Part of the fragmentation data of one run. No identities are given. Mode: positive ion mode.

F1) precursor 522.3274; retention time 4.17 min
50.9787	4
54.0382	3
76.9647	3
79.9219	4
80.0632	4
80.9937	4
100.1125	100
124.0620	4
128.1660	3
243.1582	5
277.2526	4
301.6962	9
360.2742	11
522.3278	50

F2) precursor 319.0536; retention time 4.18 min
79.0549	2
121.1012	6
124.0154	2
126.8831	2
135.1169	3
139.1117	4
163.1118	5
185.1174	2
195.9740	2
213.9847	6
220.8056	16
227.1275	3
231.9950	100
237.0006	3
245.1386	19
250.0055	79
255.0108	47
273.0215	22
278.0267	11
296.0366	4
301.1646	9
301.6861	3

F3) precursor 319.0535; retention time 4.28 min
195.9746	3
202.0065	2
213.9845	9
231.9949	100
237.0011	2
250.0055	76
255.0108	49
273.0211	21
278.0264	15
296.0376	3
301.6848	4
301.7049	4

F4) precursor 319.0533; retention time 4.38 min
213.9838	8
215.9167	6
215.9298	20
231.9950	100
237.0009	3
250.0055	80
255.0108	54
268.0158	2
273.0213	24
278.0270	14
296.0377	3
301.1180	5
301.7003	4

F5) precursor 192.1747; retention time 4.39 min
100.0245	2
105.0037	1
105.9633	1
106.9666	1
109.9034	1
110.0089	1
118.0349	1
119.0491	1
123.9648	1
128.0194	13
141.9592	1
145.9241	1
146.0297	3
150.0479	1
150.9295	1
150.9554	1
151.0351	3
162.1156	1
164.1069	1
168.9400	6
169.0454	1
174.0549	1
174.0913	1
192.1747	100

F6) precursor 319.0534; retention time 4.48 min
195.9743	2
213.9840	9
220.0761	13
231.9950	100
237.0005	3
250.0055	89
255.0109	58
268.0149	2
273.0214	23
278.0263	14
296.0372	5
301.6995	2

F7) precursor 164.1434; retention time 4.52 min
82.0144	6
100.0247	50
118.0351	21
123.0405	14
136.0756	2
141.0508	5
164.1434	100

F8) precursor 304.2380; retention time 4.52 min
113.0598	8
114.9225	4
182.1175	63
220.8787	7
220.8970	20
220.9161	9
220.9274	17
220.9380	10
286.2158	7
301.7021	6
304.2400	100

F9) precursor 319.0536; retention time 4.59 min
195.9749	2
213.9848	6
231.9949	100
237.0011	3
250.0056	87
255.0109	62
268.0161	2
273.0215	31
278.0270	17
287.1031	9
296.0380	4
301.6844	2
301.7010	2

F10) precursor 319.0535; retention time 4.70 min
163.1120	2
213.0910	3
213.9846	6
228.0894	5
228.1017	3
231.1129	3
231.9950	100
237.0007	3
241.0976	4
245.0916	2
245.1392	8
250.0056	92
255.0109	57
255.1130	9
256.0964	4
257.1298	3
259.1080	7
268.0159	2
273.0214	24
273.1232	21
278.0269	15
283.1077	11
296.0376	4
301.1182	54
301.1641	6
301.6988	5

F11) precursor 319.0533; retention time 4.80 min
197.0961	3
213.9844	8
225.0910	6
231.9951	100
237.0002	5
250.0056	85
255.0110	56
268.0166	2
273.0215	27
278.0269	14
296.0371	4
301.1178	7
301.6837	2
301.7010	3

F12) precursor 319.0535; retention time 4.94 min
56.0634	2
213.9846	8
216.1017	2
231.9950	100
237.0005	5
241.0994	3
250.0055	89
255.0108	57
273.0215	24
278.0272	16
296.0377	3
301.1187	4
301.6908	5

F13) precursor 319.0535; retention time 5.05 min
83.9707	2
147.0789	2
195.1153	2
213.9845	10
217.0934	33
231.9949	100
237.0002	4
249.9823	2
250.0055	87
255.0108	55
268.0158	3
273.0211	29
278.0273	15
301.6931	5

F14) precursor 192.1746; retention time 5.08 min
93.0707	1
94.9024	1
97.9175	1
100.0247	1
101.9320	1
105.0036	1
105.9633	1
109.9035	1
110.0088	1
119.0493	2
123.9640	1
128.0194	16
145.9240	1
146.0298	4
150.0910	2
151.0351	5
164.1068	1
168.9399	5
169.0457	1
174.0914	2
192.1746	100

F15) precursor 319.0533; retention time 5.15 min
195.9743	3
213.9843	11
231.9950	100
237.0009	3
250.0055	94
255.0109	58
273.0214	28
277.1445	2
278.0269	16
296.0378	4
301.6864	4
301.7022	2

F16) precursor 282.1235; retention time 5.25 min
51.9827	3
60.0451	47
63.0802	3
79.9343	3
83.0278	3
115.8820	3
136.0754	12
136.0807	3
175.8407	3
190.0758	3
195.0916	36
217.9558	40
250.0971	27
264.1585	4
282.1227	100

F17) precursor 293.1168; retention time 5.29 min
211.0638	6
229.0746	100
247.0851	74
252.0905	30
270.1009	11
293.1168	3

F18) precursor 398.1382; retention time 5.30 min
90.9483	3
102.9599	2
189.9997	2
200.0482	3
214.0275	3
227.0365	3
244.0394	4
245.0467	11
251.0378	2
284.0706	3
293.0844	3
297.0787	5
301.6936	7
302.0801	9
311.0934	5
320.1379	2
354.1484	4
362.1172	100
380.1267	13
398.1375	18

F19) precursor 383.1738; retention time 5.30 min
70.9143	5
76.9621	5
211.0658	6
218.0421	67
229.0745	68
247.0858	39
252.0908	14
301.6881	13
301.7062	7
333.7341	5
383.1746	100

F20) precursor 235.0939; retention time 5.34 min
107.1302	5
142.8672	5
151.0753	5
156.8657	5
161.0966	5
175.0758	7
175.1116	8
189.0908	6
189.1275	6
201.0145	4
217.1233	6
217.1778	11
220.8958	17
220.9168	9
220.9269	19
220.9381	12
235.0945	100

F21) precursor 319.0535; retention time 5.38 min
182.8513	2
199.0013	2
208.0604	2
213.9845	8
220.8937	9
220.9125	6
220.9243	9
220.9343	4
231.9950	100
232.0301	3
250.0056	91
255.0110	61
273.0216	29
278.0267	21
296.0381	5
301.7002	4

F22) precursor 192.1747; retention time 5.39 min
51.9429	1
72.0451	1
76.9324	1
100.0247	2
105.9631	1
110.0092	1
113.9639	1
118.0350	1
119.0493	2
127.9134	1
128.0194	15
131.9740	1
141.8695	1
145.9241	1
146.0296	4
151.0352	5
152.0769	1
162.1278	1
164.1075	1
164.1149	1
168.9398	5
169.0457	1
174.0910	1
192.1747	100

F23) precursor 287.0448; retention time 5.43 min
53.0013	26
55.9352	34
71.9302	27
95.0860	25
113.9636	38
128.9509	98
131.9742	37
146.9613	96
147.1168	26
148.9772	34
158.9612	55
160.1200	26
169.9776	44
172.1392	35
173.0749	27
188.0706	28
222.8993	38
224.2397	27
225.8863	34
240.9103	40
269.2106	33
270.1478	100

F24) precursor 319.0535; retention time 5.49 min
57.9886	2
71.9229	2
73.0882	2
213.9848	8
220.8801	7
220.8992	6
220.9130	7
220.9241	6
231.9950	100
237.0008	4
250.0056	96
255.0109	51
268.0158	3
273.0212	27
273.1484	3
278.0268	18
296.0376	6
301.1422	3
301.6949	5

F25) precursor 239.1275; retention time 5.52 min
71.0499	6
83.0497	6
85.0654	6
89.0603	18
95.0496	10
95.0859	9
97.0655	8
99.0443	9
105.0702	5
107.0859	10
109.0652	7
109.1016	9
119.0858	6
121.1014	13
123.0806	10
125.0963	11
133.1014	13
135.0810	7
137.0593	9
141.0547	8
147.1166	6
151.0388	9
151.0754	7
151.1118	7
161.0959	9
163.0757	6
165.0909	9
169.0857	9
175.1118	12
179.1066	29
193.1226	17
198.0456	7
198.1207	14
203.1068	15
221.1170	49
239.1264	100

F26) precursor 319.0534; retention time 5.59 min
143.0699	2
180.0243	2
213.9845	6
231.9949	100
237.0007	5
250.0055	84
255.0108	65
273.0214	29
278.0267	19
296.0368	7
301.6936	3
319.0530	3

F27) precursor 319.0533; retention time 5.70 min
142.1488	2
192.1800	2
213.9848	9
219.0117	19
231.9950	100
250.0056	80
255.0108	59
268.0153	4
273.0213	25
278.0273	18
296.0383	5
301.2360	5
301.6999	4

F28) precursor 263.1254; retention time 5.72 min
64.9286	2
84.0737	2
106.9363	2
115.1575	2
159.0194	2
161.0066	2
177.0547	13
198.1599	2
203.1065	5
215.2197	3
218.1300	7
218.1432	20
221.1170	2
222.1492	6
242.1622	2
244.2202	2
245.1163	4
263.1255	100

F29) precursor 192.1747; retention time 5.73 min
61.0130	1
99.9310	1
100.0246	1
105.0034	1
105.9631	2
108.8718	1
109.0651	1
109.9036	1
110.0091	2
110.0683	1
119.0493	1
119.0858	1
128.0193	18
137.0183	1
146.0295	3
146.1045	3
148.1202	1
150.9298	1
151.0353	6
164.1071	1
168.9401	4
170.0043	1
183.8251	1
192.1747	100

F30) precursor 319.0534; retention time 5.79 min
60.0638	2
213.9847	8
231.9951	100
237.0012	3
250.0056	78
255.0110	58
273.0217	19
278.0269	18
296.0374	3
296.0826	2
301.1434	2
301.6944	13

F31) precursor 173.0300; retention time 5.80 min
99.0036	5
107.9508	4
109.1016	4
122.0194	34
125.9612	5
126.9618	2
130.9664	6
132.0037	17
145.0354	7
145.1012	2
148.9770	16
149.9405	8
149.9781	10
150.0142	100
173.0301	26

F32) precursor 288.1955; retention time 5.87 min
67.1007	2
74.0970	4
105.0020	2
128.0707	7
152.0706	2
157.0910	2
174.0761	9
242.1749	5
247.1306	40
271.8276	2
288.1956	100

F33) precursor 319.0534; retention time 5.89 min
95.0863	2
106.8732	2
185.0956	2
189.9462	2
213.9846	7
227.0946	2
231.9950	100
234.0572	6
237.0003	2
250.0056	82
255.0109	55
273.0215	26
278.0010	3
278.0263	19
278.1379	3
296.0110	4
296.0370	4
301.6927	5

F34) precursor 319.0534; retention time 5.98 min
111.0290	2
213.9847	9
231.9950	100
237.0009	4
250.0056	87
255.0111	62
268.0164	3
273.0214	29
278.0271	19
296.0376	4
301.6891	3

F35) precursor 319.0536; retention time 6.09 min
73.8995	2
213.9845	10
231.9950	100
237.0007	5
250.0055	82
255.0109	52
259.1325	3
268.0166	2
273.0215	23
278.0267	19
296.0376	7
301.7011	3

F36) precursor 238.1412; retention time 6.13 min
57.0706	2
63.9957	2
64.9056	2
71.0089	2
71.0779	2
107.0894	2
124.8642	2
135.1164	2
178.0861	2
179.1064	4
197.0478	3
197.1174	16
217.0856	26
220.1327	2
220.1964	2
238.1413	100

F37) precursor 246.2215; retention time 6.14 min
188.1074	1
193.8908	1
200.1066	4
246.2215	100

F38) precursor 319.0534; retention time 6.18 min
99.0445	3
195.9751	2
213.9848	6
231.9950	100
237.0007	4
250.0055	83
255.0110	56
273.0216	26
278.0268	24
296.0375	4
301.1184	5
301.6955	2

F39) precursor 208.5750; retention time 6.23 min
57.0706	76
128.0094	2
137.0145	20
146.0197	13
156.0404	11
160.0306	2
165.0458	100
174.0510	64
183.0566	3
188.0617	40
195.9745	3
197.0670	10

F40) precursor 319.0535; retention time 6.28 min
195.9742	2
213.9846	9
217.7533	20
231.9950	100
237.0004	5
250.0056	80
255.0109	54
273.0216	24
278.0270	20
296.0372	5
301.6897	3

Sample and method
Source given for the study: Synechococcus and Environmental
Acquired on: Q-Exactive HF
Preparation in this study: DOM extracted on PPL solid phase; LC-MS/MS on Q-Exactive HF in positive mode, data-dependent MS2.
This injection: method: Q-Exactive HF, positive mode, MS2
Dataset: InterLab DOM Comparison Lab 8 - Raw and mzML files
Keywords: InterLab DOM Samples
